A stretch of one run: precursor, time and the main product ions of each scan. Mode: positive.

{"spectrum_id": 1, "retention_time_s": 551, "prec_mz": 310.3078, "mz": [310.309,266.329,266.280,264.127,256.260,252.910,252.190,242.245,229.119,218.866,216.841,205.023,159.079,156.136,142.124,136.121,135.123,132.964,122.036,109.102,105.067,102.091], "intensity": [1000,120,76,79,103,87,91,103,93,103,99,81,79,145,211,82,97,87,84,84,94,90]}

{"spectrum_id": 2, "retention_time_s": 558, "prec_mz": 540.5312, "mz": [540.534,538.545,537.611,495.309,373.207,313.299,312.294,311.289,302.305,285.296,284.293,283.263,282.281,274.266,257.267,256.263,237.181,192.142,115.110,110.103,102.113,88.073], "intensity": [1000,133,109,97,117,123,323,736,151,185,256,482,120,140,151,832,104,119,93,90,88,101]}

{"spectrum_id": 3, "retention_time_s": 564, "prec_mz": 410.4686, "mz": [410.471,393.383,369.373,366.860,362.336,319.149,301.143,296.156,295.134,293.048,284.147,261.935,240.256,219.118,214.255,210.068,176.085,157.167,121.104,109.100,107.085,91.055], "intensity": [1000,61,51,56,50,50,55,57,52,59,47,52,48,53,136,51,62,49,61,47,53,69]}

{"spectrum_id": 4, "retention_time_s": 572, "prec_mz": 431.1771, "mz": [431.178,429.381,429.318,426.712,416.146,415.151,414.188,393.273,385.214,327.218,287.201,283.196,267.085,265.188,232.068,217.160,175.142,169.985,153.128,149.133,131.976,125.096], "intensity": [1000,96,126,114,124,148,103,96,95,99,106,96,111,119,104,96,90,116,113,91,108,116]}

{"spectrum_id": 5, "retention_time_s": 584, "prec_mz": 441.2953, "mz": [441.297,439.211,395.406,394.402,338.341,315.164,302.048,299.154,286.750,285.143,209.196,203.101,199.073,197.129,193.188,185.887,183.152,175.044,171.119,169.076,151.150,129.065], "intensity": [1000,123,132,396,174,105,123,186,114,118,97,98,100,123,104,111,139,116,107,139,123,97]}

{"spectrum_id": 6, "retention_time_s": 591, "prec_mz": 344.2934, "mz": [344.291,342.386,341.241,329.266,328.258,301.230,297.197,267.908,263.843,263.282,240.103,231.179,227.144,203.251,201.162,177.057,163.148,163.090,163.070,147.912,128.064,107.083], "intensity": [1000,69,57,120,100,53,70,86,52,50,50,58,50,50,55,52,50,63,64,74,56,58]}

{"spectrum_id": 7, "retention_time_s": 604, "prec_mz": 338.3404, "mz": [338.340,336.331,324.219,303.314,296.329,291.047,198.190,186.188,181.866,174.060,149.136,142.124,136.070,135.114,135.074,128.109,121.063,114.092,109.098,100.079,98.063,83.087], "intensity": [1000,114,104,96,189,125,107,111,134,95,125,96,145,136,109,220,91,111,84,121,100,146]}

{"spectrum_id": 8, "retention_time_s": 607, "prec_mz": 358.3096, "mz": [358.310,343.274,342.279,313.328,313.218,312.203,310.253,299.126,275.199,273.139,256.256,237.119,230.203,216.129,205.157,191.113,189.036,169.987,123.121,109.102,105.063,105.032], "intensity": [1000,164,167,79,76,102,94,106,76,76,79,100,85,88,82,76,80,85,86,140,90,100]}

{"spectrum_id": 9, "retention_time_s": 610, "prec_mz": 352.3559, "mz": [352.357,343.057,315.177,308.166,298.304,285.284,284.290,252.970,217.130,182.163,162.948,156.140,151.091,150.055,142.120,140.113,123.110,111.117,95.088,86.109,86.094,85.105], "intensity": [1000,41,36,39,35,37,63,41,34,47,44,48,42,34,34,34,34,76,42,34,69,42]}

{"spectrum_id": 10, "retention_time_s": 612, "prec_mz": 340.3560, "mz": [340.356,338.337,338.141,265.156,256.259,254.236,209.194,190.166,186.177,184.886,175.039,161.134,158.159,156.147,142.122,135.120,114.091,111.113,103.094,102.092,101.073,99.079], "intensity": [1000,290,60,82,64,70,64,65,65,66,86,63,120,65,60,177,59,70,81,68,71,59]}

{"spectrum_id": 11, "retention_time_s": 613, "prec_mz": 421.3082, "mz": [421.308,419.346,405.160,366.250,365.245,362.382,321.143,310.172,309.182,308.994,305.249,279.104,252.152,221.056,205.202,192.948,181.049,163.147,145.066,115.111,103.027,80.950], "intensity": [1000,43,45,64,194,44,222,55,75,48,47,49,42,92,69,51,41,51,44,41,65,53]}

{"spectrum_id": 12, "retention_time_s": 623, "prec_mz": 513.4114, "mz": [513.412,511.401,468.426,451.773,445.403,382.337,352.872,351.231,343.228,327.227,290.858,283.258,274.803,267.095,256.260,248.244,246.072,193.161,190.907,187.117,138.905,138.139], "intensity": [1000,187,132,150,116,136,136,138,229,172,162,158,154,116,284,156,118,126,144,118,146,156]}

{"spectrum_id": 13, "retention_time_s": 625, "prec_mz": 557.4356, "mz": [557.438,555.460,520.258,513.422,467.497,385.168,371.198,351.264,344.059,329.227,324.333,311.290,269.168,267.020,245.119,233.242,224.152,209.093,190.998,179.067,143.141,138.906], "intensity": [1000,85,82,142,89,96,80,80,80,78,80,148,80,91,89,108,94,78,85,79,79,88]}

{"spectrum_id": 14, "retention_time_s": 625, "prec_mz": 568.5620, "mz": [568.565,565.339,555.388,523.509,313.329,312.325,312.301,311.293,308.306,303.306,301.148,284.291,283.264,263.272,258.278,230.919,190.904,146.107,137.092,125.094,124.118,118.101], "intensity": [1000,112,105,156,136,195,233,312,110,116,136,283,245,108,123,99,401,108,101,99,116,132]}

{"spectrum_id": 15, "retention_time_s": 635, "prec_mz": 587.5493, "mz": [587.546,527.465,475.985,425.027,331.016,329.231,318.199,317.189,313.877,307.957,211.032,206.986,206.872,184.989,182.188,179.123,175.163,146.904,122.074,107.966,106.993,80.947], "intensity": [1000,76,90,79,77,87,85,81,85,90,88,82,78,86,86,90,99,78,74,91,77,77]}

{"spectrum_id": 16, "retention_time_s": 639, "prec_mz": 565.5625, "mz": [549.563,516.470,431.077,327.328,327.226,312.327,311.310,310.312,309.322,299.303,284.290,283.281,282.278,281.293,269.032,261.128,256.231,213.250,190.894,177.054,135.077,90.983], "intensity": [177,168,136,267,233,172,433,1000,287,304,403,291,761,302,127,138,147,155,153,123,129,190]}

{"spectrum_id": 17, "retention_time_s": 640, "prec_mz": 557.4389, "mz": [557.437,514.331,513.459,511.347,498.377,360.289,354.989,327.233,312.333,284.295,275.094,272.735,247.109,241.164,235.027,227.033,221.009,190.902,184.894,181.949,168.049,90.978], "intensity": [1000,114,108,130,146,120,118,114,112,124,114,110,120,128,110,122,128,190,152,112,122,114]}

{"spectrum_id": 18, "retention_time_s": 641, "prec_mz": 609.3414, "mz": [609.338,607.437,606.406,606.345,604.594,565.550,473.404,462.354,444.309,438.317,429.394,335.227,328.334,327.331,315.185,302.073,299.202,179.065,166.097,107.964,107.083,82.944], "intensity": [1000,110,106,114,134,186,116,108,120,144,108,104,110,166,122,126,186,108,104,120,108,132]}

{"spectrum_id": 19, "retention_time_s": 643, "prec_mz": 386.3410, "mz": [386.340,384.283,372.321,370.330,369.183,343.215,331.171,328.251,324.323,321.312,299.188,228.145,220.137,203.050,191.105,181.949,172.166,162.036,162.010,139.112,137.069,111.124], "intensity": [1000,55,55,76,57,56,55,51,74,100,62,55,58,57,54,53,62,56,56,63,63,60]}

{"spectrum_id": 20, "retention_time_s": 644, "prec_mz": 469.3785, "mz": [469.385,467.445,467.273,467.227,466.536,381.137,344.189,333.225,301.172,300.028,288.182,287.174,282.101,260.131,205.083,199.062,198.997,195.174,189.165,184.897,82.953,80.950], "intensity": [1000,90,86,91,131,93,76,91,141,105,79,355,87,118,79,80,76,94,79,82,118,134]}

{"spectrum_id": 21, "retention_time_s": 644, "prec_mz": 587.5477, "mz": [587.548,585.479,558.042,543.313,507.403,424.499,422.343,389.389,389.208,373.223,370.116,337.028,329.968,321.170,299.126,290.153,284.305,279.915,255.007,254.047,249.144,207.988], "intensity": [1000,42,27,27,27,28,27,29,29,28,29,32,31,35,27,34,28,35,27,29,26,31]}

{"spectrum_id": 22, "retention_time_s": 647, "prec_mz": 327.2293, "mz": [327.229,325.210,325.177,261.910,256.269,216.882,212.884,205.123,199.111,195.861,186.223,177.044,172.174,158.961,150.026,128.965,124.085,117.980,116.111,115.965,90.979,90.973], "intensity": [1000,110,119,96,90,94,92,94,94,89,195,107,128,92,128,118,118,157,141,136,107,143]}

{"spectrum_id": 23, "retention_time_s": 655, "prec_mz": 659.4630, "mz": [659.463,657.601,657.525,644.423,619.499,615.400,593.468,491.278,490.373,469.380,420.257,419.257,349.263,265.198,244.852,226.055,208.961,189.017,184.964,158.965,109.103,90.975], "intensity": [1000,41,45,45,40,39,38,61,41,43,97,132,39,40,38,45,39,39,40,63,60,38]}

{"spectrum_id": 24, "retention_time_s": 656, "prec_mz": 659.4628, "mz": [659.464,657.615,616.648,613.552,536.589,491.275,490.972,473.263,420.255,419.249,397.329,364.770,332.250,306.929,291.232,216.923,197.201,195.036,169.043,165.084,157.105,90.979], "intensity": [1000,74,42,39,39,94,40,43,47,66,39,46,39,41,65,44,44,39,52,44,41,55]}

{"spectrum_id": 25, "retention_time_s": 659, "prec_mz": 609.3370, "mz": [609.339,560.507,547.362,441.231,405.301,376.202,327.337,310.313,303.190,299.193,287.091,277.006,240.918,233.081,217.037,180.875,158.969,156.100,153.023,109.105,107.966,101.070], "intensity": [1000,126,204,122,133,162,122,131,133,149,155,135,146,140,157,144,166,149,129,217,184,195]}

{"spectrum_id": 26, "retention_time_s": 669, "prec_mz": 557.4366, "mz": [557.435,555.479,554.373,530.624,529.466,511.249,498.386,442.150,354.985,351.060,300.300,287.155,255.055,217.049,191.111,176.064,167.126,151.153,148.981,148.937,133.984,126.978], "intensity": [1000,213,129,115,121,117,119,111,131,107,127,111,107,127,153,123,143,115,125,107,147,155]}

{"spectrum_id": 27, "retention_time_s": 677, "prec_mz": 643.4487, "mz": [641.322,640.296,600.526,597.445,577.579,577.474,576.475,575.461,514.159,431.246,425.129,373.189,365.210,358.322,323.168,311.299,299.202,299.116,252.080,251.049,232.098,176.069], "intensity": [71,69,72,68,92,92,455,1000,71,68,76,73,86,65,68,76,65,69,64,82,78,77]}

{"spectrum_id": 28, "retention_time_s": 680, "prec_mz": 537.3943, "mz": [537.394,535.332,467.992,409.188,381.792,355.258,352.390,336.793,311.285,289.842,287.188,271.142,203.090,174.020,170.159,170.047,169.077,160.990,146.916,145.107,133.986,125.958], "intensity": [1000,170,45,48,42,42,43,69,48,56,41,41,43,55,52,46,43,65,42,56,46,44]}

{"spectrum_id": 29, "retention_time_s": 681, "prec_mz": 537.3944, "mz": [537.393,535.323,415.140,407.284,373.232,365.651,327.237,320.316,318.787,284.285,282.274,276.153,275.173,256.260,239.242,237.037,226.889,226.085,215.053,191.191,175.018,144.022], "intensity": [1000,91,26,33,27,44,29,28,39,29,31,28,26,50,25,30,25,25,31,30,25,30]}

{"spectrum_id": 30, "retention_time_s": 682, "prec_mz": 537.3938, "mz": [537.393,535.323,534.367,530.922,498.164,495.878,449.183,371.164,329.239,327.221,311.280,282.295,280.864,266.138,256.265,233.129,229.080,158.966,148.983,139.084,127.083,109.103], "intensity": [1000,179,39,29,42,75,31,31,30,29,34,41,30,33,59,31,31,30,31,38,41,41]}

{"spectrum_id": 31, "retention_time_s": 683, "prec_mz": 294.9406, "mz": [247.124,231.965,229.963,221.056,214.122,213.991,158.966,158.188,140.000,135.976,135.008,133.977,121.951,121.094,120.956,119.958,118.960,117.960,115.964,105.071,90.974,65.943], "intensity": [112,81,128,90,88,97,114,101,92,103,145,108,81,88,92,115,114,1000,289,146,125,86]}

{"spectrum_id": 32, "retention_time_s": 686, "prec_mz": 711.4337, "mz": [711.424,709.591,709.465,708.624,708.416,707.623,663.440,577.465,576.467,575.463,569.436,456.326,425.380,415.383,343.223,333.240,311.259,277.204,273.053,263.050,158.967,144.098], "intensity": [266,126,96,173,170,93,95,98,310,1000,85,77,95,114,86,85,111,98,96,80,217,119]}

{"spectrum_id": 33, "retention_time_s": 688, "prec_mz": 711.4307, "mz": [711.423,709.622,708.601,707.630,667.581,642.491,623.994,600.505,576.466,575.464,571.440,559.523,547.370,480.349,438.787,437.194,416.003,406.341,311.255,283.086,279.104,157.122], "intensity": [255,91,126,72,81,97,79,88,493,1000,81,75,76,90,99,79,123,102,70,90,105,103]}

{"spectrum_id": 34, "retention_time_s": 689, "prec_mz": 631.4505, "mz": [629.541,628.547,628.389,585.966,575.488,575.440,565.522,565.475,564.540,564.471,563.463,555.272,524.260,439.299,393.964,370.265,331.276,309.141,246.144,125.063,114.089,90.974], "intensity": [106,74,86,81,106,90,81,204,82,539,1000,68,72,77,68,86,69,84,72,80,84,86]}

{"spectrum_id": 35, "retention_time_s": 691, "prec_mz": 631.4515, "mz": [629.546,628.541,576.469,566.495,565.472,564.469,563.466,500.420,429.185,427.198,327.239,322.086,303.072,288.193,279.011,226.946,185.008,163.014,133.984,131.012,107.968,90.976], "intensity": [104,139,104,100,206,533,1000,100,102,90,204,95,99,125,124,95,99,109,94,130,97,174]}

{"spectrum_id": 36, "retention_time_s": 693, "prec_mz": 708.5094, "mz": [708.515,665.468,664.578,664.456,663.455,663.356,609.404,608.387,607.484,607.389,576.450,575.466,553.327,552.330,551.327,496.273,495.266,440.203,439.201,419.232,288.119,247.209], "intensity": [108,137,95,185,448,80,97,239,102,861,121,155,127,285,1000,209,693,91,261,91,86,112]}

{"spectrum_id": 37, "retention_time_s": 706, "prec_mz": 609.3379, "mz": [609.341,607.697,607.589,607.521,563.396,523.360,445.152,427.096,401.321,391.201,375.243,375.015,373.235,307.271,283.291,283.254,254.047,247.181,245.228,235.933,189.023,165.007], "intensity": [1000,89,89,82,82,87,99,87,114,84,96,101,99,116,107,89,85,109,113,80,78,104]}

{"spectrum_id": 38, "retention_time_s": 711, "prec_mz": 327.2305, "mz": [327.231,325.217,312.347,284.312,261.888,256.890,238.882,233.899,232.857,230.862,228.893,220.872,219.891,215.890,212.874,195.997,194.872,192.870,118.969,117.961,115.962,91.053], "intensity": [1000,327,123,112,140,152,237,228,160,167,175,109,109,423,118,135,172,186,121,153,114,138]}

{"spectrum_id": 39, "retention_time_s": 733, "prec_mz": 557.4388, "mz": [557.438,555.433,413.169,391.352,387.226,375.230,360.243,308.121,263.950,263.140,255.068,241.118,221.014,220.993,217.087,205.091,176.069,176.044,167.141,158.015,118.966,113.060], "intensity": [1000,76,81,92,82,101,144,82,81,78,78,115,96,95,87,93,129,112,79,106,81,81]}

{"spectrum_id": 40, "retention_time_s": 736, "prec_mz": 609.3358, "mz": [609.341,607.399,606.693,472.138,465.167,445.219,428.152,423.190,392.234,387.243,373.247,342.204,340.324,336.981,336.007,326.001,311.301,291.937,282.274,271.057,269.116,205.103], "intensity": [1000,105,114,94,105,103,186,99,84,99,90,83,99,124,83,83,143,83,92,141,90,101]}

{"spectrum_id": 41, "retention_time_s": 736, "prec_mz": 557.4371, "mz": [557.438,554.392,509.250,492.374,423.087,341.216,334.104,311.287,297.256,284.312,272.289,263.237,257.078,253.148,229.125,191.034,181.100,174.913,170.971,146.991,135.116,135.082], "intensity": [1000,119,117,124,108,99,97,99,108,99,100,100,150,104,100,106,133,93,133,113,91,128]}

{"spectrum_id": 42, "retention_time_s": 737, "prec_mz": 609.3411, "mz": [609.341,606.524,569.474,475.166,473.183,448.349,407.240,354.992,325.208,287.168,284.278,283.267,247.093,245.954,239.048,221.009,210.049,174.921,174.107,165.168,165.007,113.134], "intensity": [1000,114,98,110,92,151,94,127,88,157,125,106,98,90,96,108,116,137,122,108,92,98]}

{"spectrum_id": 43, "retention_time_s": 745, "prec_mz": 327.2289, "mz": [327.228,325.221,325.158,261.896,256.263,249.034,238.878,233.899,230.872,224.870,222.862,220.870,217.885,215.888,210.889,190.051,165.112,160.086,118.968,117.964,116.976,115.982], "intensity": [1000,92,112,174,99,93,120,401,191,99,155,218,245,293,96,96,102,93,98,91,101,105]}

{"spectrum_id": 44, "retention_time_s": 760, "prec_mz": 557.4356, "mz": [557.437,549.955,463.253,358.101,354.199,345.888,344.230,342.230,328.111,325.165,311.074,304.198,263.208,263.141,256.270,248.013,245.113,238.039,233.081,180.077,147.000,101.072], "intensity": [1000,106,117,122,149,122,113,109,120,117,113,133,117,106,142,109,120,126,106,124,135,135]}

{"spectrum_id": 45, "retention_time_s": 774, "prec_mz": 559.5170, "mz": [559.517,557.546,557.445,557.307,522.246,488.034,444.125,421.221,374.323,361.199,359.211,296.013,270.034,248.959,247.997,246.079,238.965,210.080,186.088,177.044,150.935,146.979], "intensity": [1000,87,464,81,68,82,72,123,73,68,73,67,77,70,67,83,110,77,70,67,90,68]}

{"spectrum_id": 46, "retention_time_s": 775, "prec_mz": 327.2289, "mz": [327.227,325.219,283.113,279.134,251.911,244.911,238.878,235.898,233.900,230.867,221.917,220.869,217.881,215.890,192.872,191.903,186.219,158.962,118.971,116.968,115.965,90.976], "intensity": [1000,208,103,104,96,120,174,93,237,114,98,237,153,300,231,101,128,104,100,136,278,130]}

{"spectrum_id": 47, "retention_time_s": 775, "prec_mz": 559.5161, "mz": [559.514,557.437,551.569,491.016,421.237,343.224,322.986,322.129,319.999,288.027,284.963,275.067,271.116,237.079,233.023,214.017,207.018,160.071,151.160,151.009,126.978,117.055], "intensity": [1000,383,57,64,66,56,66,59,60,57,60,72,87,65,63,56,58,55,65,60,57,59]}

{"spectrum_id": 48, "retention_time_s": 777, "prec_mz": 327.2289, "mz": [327.233,248.874,243.880,235.894,234.905,233.896,222.865,220.871,219.884,215.892,210.887,204.867,186.218,167.996,158.968,126.969,118.968,117.958,116.976,115.963,90.976,87.077], "intensity": [1000,118,213,116,293,167,192,176,177,148,176,114,169,114,167,116,112,177,232,160,160,139]}

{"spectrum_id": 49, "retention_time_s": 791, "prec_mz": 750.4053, "mz": [712.391,711.382,710.383,710.082,709.381,693.334,678.706,540.954,488.808,431.106,421.944,389.005,345.189,343.205,343.128,328.233,320.974,273.142,251.081,237.962,133.082,120.963], "intensity": [204,541,513,62,1000,64,58,43,48,47,46,47,53,47,46,52,53,51,48,44,51,53]}

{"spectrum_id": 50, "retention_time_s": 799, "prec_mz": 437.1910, "mz": [437.194,435.285,395.212,373.235,355.180,327.228,301.139,294.282,286.138,275.176,267.102,234.038,233.081,226.949,211.032,176.064,172.999,163.154,163.002,157.065,148.981,146.976], "intensity": [1000,360,309,411,297,514,286,292,314,280,292,383,332,303,286,309,292,497,474,691,320,292]}

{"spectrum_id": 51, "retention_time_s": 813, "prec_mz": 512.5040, "mz": [509.573,443.145,414.796,357.191,352.264,345.226,343.221,328.237,315.189,299.197,283.255,257.259,257.088,256.262,221.009,219.136,217.072,196.972,187.009,170.961,155.014,104.969], "intensity": [299,353,274,259,453,507,428,333,498,308,821,323,269,1000,308,318,259,284,293,313,303,303]}

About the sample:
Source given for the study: environmental samples
MS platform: maXis
Preparation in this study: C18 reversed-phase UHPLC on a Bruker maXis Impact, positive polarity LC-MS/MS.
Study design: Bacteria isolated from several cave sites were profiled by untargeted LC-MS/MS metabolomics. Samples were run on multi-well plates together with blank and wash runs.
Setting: cave
Material: bacterial isolate
Data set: Cave Bacteria Metabolic Profiling
Tags: Cave Bacteria
